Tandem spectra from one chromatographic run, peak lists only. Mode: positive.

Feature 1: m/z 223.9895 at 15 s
Abundant (over 40%): 104.9923
Less abundant (10 to 40%): 116.9923,135.0028
Low abundance (up to 10%): 62.9822,84.0809,188.0919,206.1024

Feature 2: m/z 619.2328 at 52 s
Abundant (over 40%): 321.1055
Less abundant (10 to 40%): 261.0844,322.1084

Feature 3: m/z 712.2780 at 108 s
Abundant (over 40%): 330.1193,348.1305
Less abundant (10 to 40%): 349.1328
Low abundance (up to 10%): 70.0654,86.0964,331.1227

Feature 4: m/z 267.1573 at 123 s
Abundant (over 40%): 84.0809,95.0492,105.0699,107.0857,119.0855,123.0807,133.1011,135.0806,145.1011,147.1168,161.0963,161.1327,171.1167,189.1273,203.1423,204.1381,205.1227,225.0911,231.1379,248.1518,249.1472,267.1564

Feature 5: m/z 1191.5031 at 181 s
Abundant (over 40%): 126.0220,337.2524,462.2673
Less abundant (10 to 40%): 208.0639,209.1326,227.1434,319.2417,338.2557,463.2706,480.2777,498.2883
Low abundance (up to 10%): 159.1169,199.1481,213.1640,227.1785,241.1950,320.2454,481.2809

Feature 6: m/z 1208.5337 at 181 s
Abundant (over 40%): 337.2523,462.2674
Less abundant (10 to 40%): 126.0220,208.0639,209.1325,227.1434,319.2418,338.2557,463.2706,480.2779,498.2884
Low abundance (up to 10%): 159.1169,199.1481,213.1638,227.1785,320.2454,481.2810,499.2914,516.2990

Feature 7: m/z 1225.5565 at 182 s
Abundant (over 40%): 337.2526,462.2672
Less abundant (10 to 40%): 126.0220,208.0636,209.1327,227.1434,319.2422,463.2708,480.2776,498.2894
Low abundance (up to 10%): 213.1642,227.1785,320.2461,338.2543,481.2824,499.2891,516.3009,533.3237

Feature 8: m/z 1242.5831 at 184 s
Abundant (over 40%): 337.2525,462.2676
Less abundant (10 to 40%): 126.0222,319.2420,463.2706,480.2779,498.2904
Low abundance (up to 10%): 209.1331,227.1432,338.2569,481.2795,499.2914,516.3021

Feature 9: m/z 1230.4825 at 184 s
Abundant (over 40%): 126.0220,148.0040,337.2530,395.2548,462.2672,500.2136,520.2713
Less abundant (10 to 40%): 463.2692,484.2498,501.2151,502.2625,521.2731,536.2357,538.2820
Low abundance (up to 10%): 209.1327,227.1425,319.2408,338.2535,480.2813,485.2489,518.2241,539.2823

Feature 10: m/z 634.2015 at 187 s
Abundant (over 40%): 536.2358
Less abundant (10 to 40%): 148.0040,520.2705,537.2388
Low abundance (up to 10%): 86.0967,337.2510,395.2555,462.2673,484.2493,500.2155,502.2608,518.2241,554.2435

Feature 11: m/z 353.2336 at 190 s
Abundant (over 40%): 81.0701,93.0700,95.0856,107.0856,109.1013,121.0649,121.1013,123.1169,149.0965,153.0911,167.1068,317.2113,335.2242
Less abundant (10 to 40%): 69.0703,109.0650,119.0857,125.0962,133.1012,135.0803,137.0962,169.0861,177.0906

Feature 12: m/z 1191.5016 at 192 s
Abundant (over 40%): 337.2525,462.2674
Less abundant (10 to 40%): 126.0220,208.0637,209.1324,227.1434,319.2419,338.2560,463.2707,480.2778,498.2891
Low abundance (up to 10%): 159.1171,199.1482,213.1638,227.1782,320.2453,481.2800

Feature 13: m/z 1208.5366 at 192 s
Abundant (over 40%): 337.2525,462.2674
Less abundant (10 to 40%): 126.0220,208.0636,209.1328,227.1432,319.2419,463.2702,480.2778,498.2887
Low abundance (up to 10%): 199.1478,213.1638,227.1786,338.2551,481.2811,499.2933,516.2993

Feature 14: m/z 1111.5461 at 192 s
Abundant (over 40%): 126.0220,337.2523,462.2675
Less abundant (10 to 40%): 208.0636,209.1326,227.1433,319.2418,463.2706,480.2777,498.2889
Low abundance (up to 10%): 145.1015,199.1481,227.1805,338.2558

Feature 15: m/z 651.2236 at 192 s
Abundant (over 40%): 536.2356
Less abundant (10 to 40%): 180.1018,537.2391
Low abundance (up to 10%): 86.0965,337.1170,518.2239,554.2469

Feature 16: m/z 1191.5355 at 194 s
Abundant (over 40%): 337.2527,344.1726,345.1762,462.2672
Less abundant (10 to 40%): 126.0220,208.0637,209.1328,227.1434,319.2418,338.2564,343.1653,346.1787,463.2704,469.2539,480.2776,498.2885,593.3332,594.3368,595.3406
Low abundance (up to 10%): 199.1480,213.1637,468.2484

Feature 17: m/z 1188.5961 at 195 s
Abundant (over 40%): 343.1653,344.1724,593.3332
Less abundant (10 to 40%): 345.1760,468.2488,594.3362
Low abundance (up to 10%): 469.2552,591.3175,592.3208

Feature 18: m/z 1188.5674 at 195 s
Abundant (over 40%): 343.1652,344.1722,593.3328
Less abundant (10 to 40%): 345.1758,468.2483,594.3363
Low abundance (up to 10%): 469.2547,591.3177,592.3206

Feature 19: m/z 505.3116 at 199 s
Abundant (over 40%): 81.0699,95.0855,105.0699,107.0856,109.1010,119.0856,121.1013,131.0855,133.1010,145.1011,147.1168,157.1011,159.1170,161.1328,171.1168,173.1327,175.1118,180.1021,185.1324,187.1487,189.1272,203.1431

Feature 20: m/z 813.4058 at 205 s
Abundant (over 40%): 72.0811,220.1333,237.1597
Less abundant (10 to 40%): 149.0597,221.1366
Low abundance (up to 10%): 70.0654,219.1494,238.1627,313.1069

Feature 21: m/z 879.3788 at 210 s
Abundant (over 40%): 177.0546
Less abundant (10 to 40%): 145.0283,323.0910,439.1861
Low abundance (up to 10%): 72.0811,178.0577,248.1281,291.0641,324.0944,411.1917,422.1589,440.1909,615.2354

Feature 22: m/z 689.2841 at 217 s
Abundant (over 40%): 180.1019,299.1382
Less abundant (10 to 40%): 300.1417
Low abundance (up to 10%): 181.1055,303.1692,305.1850,397.1073

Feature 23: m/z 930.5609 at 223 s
Abundant (over 40%): 355.2632,373.2737
Less abundant (10 to 40%): 356.2662,374.2772
Low abundance (up to 10%): 145.1013,159.1167,213.1632,337.2516,353.2476,371.2585,389.2679,391.2837,408.3121

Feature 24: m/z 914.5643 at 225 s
Abundant (over 40%): 355.2633,373.2738
Less abundant (10 to 40%): 356.2665,374.2770
Low abundance (up to 10%): 159.1169,337.2519,391.2841,408.3108

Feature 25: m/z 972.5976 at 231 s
Abundant (over 40%): 413.3050,431.3154
Less abundant (10 to 40%): 414.3086,432.3194,466.3525
Low abundance (up to 10%): 70.0656,75.0265,145.1012,159.1167,213.1636,355.2646,395.2928,429.3000,449.3251,484.3605

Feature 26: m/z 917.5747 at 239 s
Abundant (over 40%): 429.2610,511.3028
Less abundant (10 to 40%): 430.2645,512.3062

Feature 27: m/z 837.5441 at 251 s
Abundant (over 40%): 429.2611,430.2657
Less abundant (10 to 40%): 431.2747
Low abundance (up to 10%): 70.0655,72.0810,86.0965,180.1017

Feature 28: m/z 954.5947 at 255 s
Abundant (over 40%): 373.2736,413.3048,466.3525
Less abundant (10 to 40%): 355.2632,395.2942,414.3081,467.3559
Low abundance (up to 10%): 159.1167,229.1587,269.1891,356.2664,374.2775,377.2830,396.2977,448.3414

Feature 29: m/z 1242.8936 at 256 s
Abundant (over 40%): 355.2632,373.2737
Less abundant (10 to 40%): 374.2770,426.3211
Low abundance (up to 10%): 247.1689,356.2664,391.2841

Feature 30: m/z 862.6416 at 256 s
Abundant (over 40%): 454.3524
Less abundant (10 to 40%): 355.2630,373.2743,455.3576
Low abundance (up to 10%): 177.0544,399.3255,431.2776,453.2569,492.4030

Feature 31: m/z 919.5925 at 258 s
Abundant (over 40%): 431.2767,511.2998
Less abundant (10 to 40%): 432.2805,512.3037
Low abundance (up to 10%): 355.2620,373.2738,413.3057,509.2858,510.2911

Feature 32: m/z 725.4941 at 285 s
Abundant (over 40%): 335.2191,337.2345,413.2663
Less abundant (10 to 40%): 336.2223,411.2498,412.2561,414.2691
Low abundance (up to 10%): 338.2385

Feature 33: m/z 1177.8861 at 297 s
Abundant (over 40%): 357.2789
Less abundant (10 to 40%): 339.2682,358.2821
Low abundance (up to 10%): 195.1378,215.1795,375.2892

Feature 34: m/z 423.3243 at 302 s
Abundant (over 40%): 81.0700,95.0855,107.0855,109.1012,119.0855,121.1012,133.1011,135.1169,145.1012,147.1168,149.0961,149.1326,159.1170,173.1325,175.1481,177.1638,187.1482,189.1273,189.1639,201.1636,423.3226
Less abundant (10 to 40%): 161.1326

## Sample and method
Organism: Mus musculus
MS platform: Q Exactive
Study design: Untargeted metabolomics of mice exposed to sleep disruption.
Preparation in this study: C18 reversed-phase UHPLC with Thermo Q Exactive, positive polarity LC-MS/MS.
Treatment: sleep disruption (group not specified)
Strain: C57BL/6N
Method: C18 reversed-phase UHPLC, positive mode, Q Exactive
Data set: ONR MouseStudy
MassIVE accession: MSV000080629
